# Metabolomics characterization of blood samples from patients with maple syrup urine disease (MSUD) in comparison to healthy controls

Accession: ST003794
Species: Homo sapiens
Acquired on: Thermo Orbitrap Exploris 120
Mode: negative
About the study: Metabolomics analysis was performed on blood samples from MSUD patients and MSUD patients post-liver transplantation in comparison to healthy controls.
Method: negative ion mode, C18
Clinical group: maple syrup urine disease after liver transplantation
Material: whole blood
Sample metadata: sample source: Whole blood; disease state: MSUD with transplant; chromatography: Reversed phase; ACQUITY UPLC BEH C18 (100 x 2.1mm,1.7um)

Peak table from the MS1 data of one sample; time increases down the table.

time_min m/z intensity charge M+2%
0.47 270.9146 2.1e5 - -
0.47 363.0337 2.0e5 - -
0.47 210.9313 1.8e5 - -
0.47 244.9395 1.7e5 - -
0.47 230.9912 1.5e5 - -
0.47 358.9477 1.5e5 - -
0.47 288.9496 1.5e5 - -
0.47 237.9888 1.3e5 - -
0.47 179.8921 1.3e5 - -
0.47 149.0456 7.3e5 - -
0.47 128.0353 6.8e5 - -
0.47 369.9828 6.7e5 - -
0.47 174.0408 6.2e5 - -
0.47 87.0087 5.8e5 - -
0.47 71.0138 5.4e5 - -
0.47 226.9494 4.6e5 - -
0.47 98.9739 4.5e5 - -
0.47 343.9949 4.1e5 - -
0.47 203.0673 3.8e5 - -
0.47 75.0087 3.6e5 - -
0.47 209.0303 3.4e5 - -
0.47 286.9340 3.0e5 - -
0.47 217.0829 2.9e5 - -
0.47 216.9285 2.8e5 - -
0.47 102.0560 2.7e5 - -
0.47 360.9706 2.4e5 - -
0.47 73.0295 2.4e5 - -
0.47 233.0779 2.3e5 - -
0.47 131.0350 2.2e5 - -
0.47 189.0518 2.1e5 - -
0.47 152.8838 5.6e5 - -
0.47 166.8347 4.4e5 - -
0.47 219.9784 4.2e5 - -
0.47 215.0674 3.4e5 - -
0.48 442.9163 4.6e5 - -
0.48 150.8868 4.5e5 - -
0.48 384.9593 3.4e5 - -
0.48 264.8376 6.2e5 - -
0.48 282.8088 6.2e5 - -
0.48 272.9082 5.7e5 - -
0.48 181.9660 5.6e5 - -
0.48 266.8347 5.3e5 - -
0.48 380.7858 4.6e5 - -
0.48 460.7917 4.1e5 - -
0.48 500.8737 3.9e5 - -
0.48 498.8761 3.6e5 - -
0.48 274.9052 3.4e5 - -
0.48 236.0215 2.2e5 - -
0.49 402.8331 7.5e5 - -
0.49 468.8621 7.0e5 - -
0.49 314.8850 6.7e5 - -
0.49 378.9556 6.5e5 - -
0.49 206.0104 6.4e5 - -
0.49 380.9139 6.3e5 - -
0.49 298.9498 6.2e5 - -
0.49 372.8823 6.1e5 - -
0.49 476.9327 6.1e5 - -
0.49 404.8305 5.8e5 - -
0.49 197.9399 5.6e5 - -
0.49 566.8393 5.5e5 - -
0.49 584.8106 5.2e5 - -
0.49 568.8367 5.1e5 - -
0.49 522.9188 5.0e5 - -
0.49 282.9370 4.8e5 - -
0.49 372.8435 4.8e5 - -
0.49 408.9672 4.6e5 - -
0.49 426.9396 4.5e5 - -
0.49 280.9787 4.4e5 - -
0.49 500.8100 4.3e5 - -
0.49 198.9756 4.1e5 - -
0.49 560.7661 4.0e5 - -
0.49 316.8823 3.5e5 - -
0.49 390.8539 3.3e5 - -
0.49 470.8205 3.2e5 - -
0.49 300.9082 3.2e5 - -
0.49 478.9302 3.0e5 - -
0.49 382.9115 2.8e5 - -
0.49 136.9416 2.5e5 - -
0.49 466.9598 2.4e5 - -
0.49 436.9063 7.6e5 - -
0.49 518.9093 7.5e5 - -
0.49 209.0043 7.3e5 - -
0.49 524.8547 7.2e5 - -
0.49 452.9200 7.1e5 - -
0.49 283.0287 7.0e5 - -
0.49 608.8554 6.5e5 - -
0.49 112.9856 6.4e5 - -
0.49 688.8611 6.0e5 - -
0.49 221.9844 5.9e5 - -
0.49 188.9995 5.7e5 - -
0.49 494.8650 5.6e5 - -
0.49 186.0174 5.5e5 - -
0.49 230.9234 5.1e5 - -
0.49 526.8521 5.1e5 - -
0.49 562.9386 5.0e5 - -
0.49 582.8133 4.9e5 - -
0.49 398.8853 4.9e5 - -
0.49 202.0123 4.5e5 - -
0.49 478.8910 4.4e5 - -
0.49 381.0056 4.4e5 - -
0.49 417.0375 4.2e5 - -
0.49 478.9829 4.1e5 - -
0.49 148.9801 3.9e5 - -
0.49 172.0018 3.9e5 - -
0.49 422.9305 3.8e5 - -
0.49 622.8316 3.8e5 - -
0.49 340.9275 3.7e5 - -
0.49 690.8584 3.7e5 - -
0.49 229.0232 3.6e5 - -
0.49 550.8971 3.5e5 - -
0.49 324.9536 3.4e5 - -
0.49 308.9397 3.0e5 - -
0.49 620.8961 2.7e5 - -
0.49 438.9040 2.5e5 - -
0.49 538.8936 2.5e5 - -
0.49 203.0210 2.2e5 - -
0.49 483.9339 1.5e5 - -
0.50 128.9595 7.2e5 - -
0.50 382.9557 5.8e5 - -
0.50 164.9539 5.1e5 - -
0.50 240.9522 4.9e5 - -
0.50 218.9944 4.8e5 - -
0.50 396.9794 4.5e5 - -
0.50 231.0361 3.8e5 - -
0.50 284.9785 2.9e5 - -
0.50 256.9660 2.8e5 - -
0.50 284.9868 2.2e5 - -
0.50 246.0385 7.0e5 - -
0.50 324.0468 6.0e5 - -
0.50 725.0125 5.9e5 - -
0.50 191.9835 3.7e5 - -
0.50 343.0246 3.7e5 - -
0.50 176.0096 3.5e5 - -
0.50 711.0357 1.7e5 - -
0.50 467.9601 1.5e5 - -
0.51 633.1269 5.8e5 - -
0.51 306.0667 4.5e5 - -
0.51 316.0597 4.2e5 - -
0.51 693.0645 2.3e5 - -
0.51 566.0204 1.7e5 - -
0.51 268.1038 1.7e5 - -
0.51 125.0244 1.5e5 - -
0.51 149.0456 6.7e5 - -
0.51 131.0350 6.7e5 - -
0.51 174.0884 5.6e5 - -
0.51 359.1195 3.7e5 - -
0.51 277.0331 3.5e5 - -
0.51 220.1191 3.2e5 - -
0.51 85.0295 2.0e5 - -
0.51 375.0101 1.7e5 - -
0.51 325.1619 1.5e5 - -
0.51 332.9529 1.1e5 - -
0.51 287.0521 2.6e5 - -
0.51 131.0826 2.4e5 - -
0.51 99.0063 1.3e5 - -
0.52 169.0118 7.5e5 - -
0.52 184.9858 4.2e5 - -
0.52 277.0738 2.7e5 - -
0.52 281.4482 3.5e5 - -
0.52 444.9514 3.5e5 - -
0.52 527.9704 2.6e5 - -
0.52 226.0123 2.2e5 - -
0.53 348.0369 7.6e5 - -
0.53 280.4505 7.0e5 - -
0.53 422.9696 7.0e5 - -
0.53 543.9445 6.6e5 - -
0.53 742.0685 5.2e5 - -
0.53 460.9256 5.2e5 - -
0.53 406.9955 3.3e5 - -
0.53 564.9761 2.7e5 - -
0.53 580.9498 2.7e5 - -
0.53 468.9570 2.7e5 - -
0.53 321.1306 2.1e5 - -
0.53 426.9804 1.9e5 - -
0.53 212.0208 1.8e5 - -
0.53 236.0653 1.7e5 - -
0.53 621.9293 1.3e5 - -
0.53 565.9265 1.1e5 - -
0.53 307.0744 7.5e5 - -
0.53 189.0405 6.7e5 - -
0.53 625.9353 6.1e5 1 -
0.53 203.0822 6.1e5 - -
0.53 188.0208 5.9e5 - -
0.53 401.1301 5.7e5 - -
0.53 380.0091 4.9e5 - -
0.53 293.4860 4.7e5 - -
0.53 272.0888 4.5e5 - -
0.53 133.0142 4.1e5 - -
0.53 189.0881 4.0e5 - -
0.53 531.1264 3.9e5 - -
0.53 185.0222 3.9e5 - -
0.53 214.0236 3.7e5 - -
0.53 471.1052 3.3e5 - -
0.53 205.9919 3.1e5 - -
0.53 198.0496 3.0e5 - -
0.53 264.4738 2.8e5 - -
0.53 499.1074 2.8e5 - -
0.53 382.0065 2.8e5 - -
0.53 221.0667 2.5e5 - -
0.53 147.0299 2.2e5 - -
